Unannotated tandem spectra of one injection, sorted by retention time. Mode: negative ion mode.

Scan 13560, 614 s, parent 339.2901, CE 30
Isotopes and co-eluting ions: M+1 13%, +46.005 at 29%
339.2882 100
160.2556 7
104.2279 9
89.5273 7
88.7029 7
82.8726 7
68.2418 7

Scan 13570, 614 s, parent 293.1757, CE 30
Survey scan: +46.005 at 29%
293.1767 46
193.1603 100

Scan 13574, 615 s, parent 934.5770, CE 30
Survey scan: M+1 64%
573.7335 5
492.1139 6
488.8897 5
167.0556 6
161.1088 5
141.0168 100

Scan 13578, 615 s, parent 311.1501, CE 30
267.1970 57
223.2077 100
78.8986 34

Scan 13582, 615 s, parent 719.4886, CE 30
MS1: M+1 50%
593.4667 59
361.1329 100
293.0716 56
168.0429 62
101.9536 54
96.8531 50

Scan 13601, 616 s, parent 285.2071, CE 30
285.2090 100
210.7987 23
138.1487 21
128.0385 20
87.0087 39
59.0139 64
52.9058 20

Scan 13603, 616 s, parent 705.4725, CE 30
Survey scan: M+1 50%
340.0963 91
291.9503 90
241.2094 100
232.2316 95

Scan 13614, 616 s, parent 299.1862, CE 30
299.1895 88
59.0140 100

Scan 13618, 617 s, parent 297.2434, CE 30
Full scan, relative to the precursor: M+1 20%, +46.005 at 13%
297.2802 12
297.2437 100
297.2136 3
297.2029 5
297.1756 5

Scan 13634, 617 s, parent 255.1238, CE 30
255.2599 2
255.2326 100
255.1971 12
255.1621 1
255.1232 1

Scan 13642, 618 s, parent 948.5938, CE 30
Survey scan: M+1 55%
439.7628 11
141.0169 100
124.0854 12

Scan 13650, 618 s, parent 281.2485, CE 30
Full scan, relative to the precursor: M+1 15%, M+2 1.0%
281.2487 100
237.1865 1

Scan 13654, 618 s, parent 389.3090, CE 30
282.9363 6
161.7982 6
113.0608 6
59.0138 100

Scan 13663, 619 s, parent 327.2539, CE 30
327.2577 100
229.7630 13
113.0605 14
87.0086 16
68.9586 12
59.0139 35

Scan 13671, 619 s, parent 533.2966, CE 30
418.2172 50
205.6860 59
202.8531 55
59.0138 100

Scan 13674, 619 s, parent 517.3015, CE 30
503.5504 39
311.0505 34
177.5059 35
110.1913 38
96.6282 31
96.3879 36
95.3299 32
67.7684 32
59.0138 100

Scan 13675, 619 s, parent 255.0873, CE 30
54.9150 100

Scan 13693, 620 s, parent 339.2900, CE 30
339.2872 100
306.1822 8
82.8704 9
66.9345 7

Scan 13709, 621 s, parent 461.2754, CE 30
113.0612 16
99.0453 26
59.0138 100
57.0346 22

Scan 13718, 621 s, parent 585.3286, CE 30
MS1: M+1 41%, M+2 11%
160.0866 3
159.0848 100

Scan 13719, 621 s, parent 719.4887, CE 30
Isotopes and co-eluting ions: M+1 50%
532.5493 100
256.6679 85
239.0054 98
118.5480 79

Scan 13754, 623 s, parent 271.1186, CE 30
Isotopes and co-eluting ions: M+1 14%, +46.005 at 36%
271.1204 100
227.1275 29
103.0887 23
99.0453 22
87.0091 37
75.9519 27
59.0140 35
50.0123 24

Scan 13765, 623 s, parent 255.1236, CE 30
255.1237 100
56.0768 64

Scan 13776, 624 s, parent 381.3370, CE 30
381.3350 100
245.9340 16
198.5816 15
175.0616 14
173.4052 15
80.1735 13
66.1352 15

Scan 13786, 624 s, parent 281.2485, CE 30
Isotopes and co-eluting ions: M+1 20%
281.3301 1
281.2487 100
281.1823 1
281.1407 1

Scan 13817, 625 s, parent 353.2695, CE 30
353.2655 100
241.3047 50
184.9088 53
163.1895 53

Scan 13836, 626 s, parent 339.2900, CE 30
300.3321 95
275.9505 84
257.8775 100
57.0430 88
51.0778 91

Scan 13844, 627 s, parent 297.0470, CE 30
297.2808 17
297.2435 100
297.2065 8
297.0486 8
296.2681 4

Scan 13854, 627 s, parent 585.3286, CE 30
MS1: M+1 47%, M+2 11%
160.0865 3
159.0847 100

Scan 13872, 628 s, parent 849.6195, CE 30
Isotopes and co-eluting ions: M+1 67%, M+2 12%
255.3010 3
145.0439 2
115.9646 3
99.0086 100

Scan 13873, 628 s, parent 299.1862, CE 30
299.1893 100
187.8668 25
113.0611 41
87.0090 36
80.0960 24
73.0289 21
59.0138 64

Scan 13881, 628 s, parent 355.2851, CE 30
355.2891 100
323.7348 46
301.3525 36
295.2288 40
59.0139 68

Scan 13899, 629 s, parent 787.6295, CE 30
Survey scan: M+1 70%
618.0899 12
464.3890 13
307.2651 19
305.2488 22
303.2334 19
301.2193 21
282.2511 53
281.2487 52
268.2356 71
267.2331 100
111.9876 11

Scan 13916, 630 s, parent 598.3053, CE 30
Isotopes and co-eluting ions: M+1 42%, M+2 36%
547.1036 100
264.7408 90
176.8238 79
98.1872 79
74.5708 80

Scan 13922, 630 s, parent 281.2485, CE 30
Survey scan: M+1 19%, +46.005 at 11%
281.2486 100
237.1861 1

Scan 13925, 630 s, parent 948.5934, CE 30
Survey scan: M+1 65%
470.2220 6
396.2835 5
141.0169 100
108.2092 5

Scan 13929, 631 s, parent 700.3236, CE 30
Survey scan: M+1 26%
323.3313 14
312.2908 19
281.2505 40
279.2331 100
269.2487 44
251.2024 68
241.2182 36
239.2025 38
197.9849 12

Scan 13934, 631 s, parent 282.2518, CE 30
282.2519 100
194.2048 6
102.0565 6
81.0343 6
57.0349 7

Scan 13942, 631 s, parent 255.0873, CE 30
255.2592 2
255.2325 100
255.1973 11
255.1621 1
255.1252 1

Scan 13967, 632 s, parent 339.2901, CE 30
339.3270 100
339.2184 1

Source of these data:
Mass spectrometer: Thermo Orbitrap ID-X Tribrid
Run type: pooled QC
Method: negative mode lipidomics, C18
Run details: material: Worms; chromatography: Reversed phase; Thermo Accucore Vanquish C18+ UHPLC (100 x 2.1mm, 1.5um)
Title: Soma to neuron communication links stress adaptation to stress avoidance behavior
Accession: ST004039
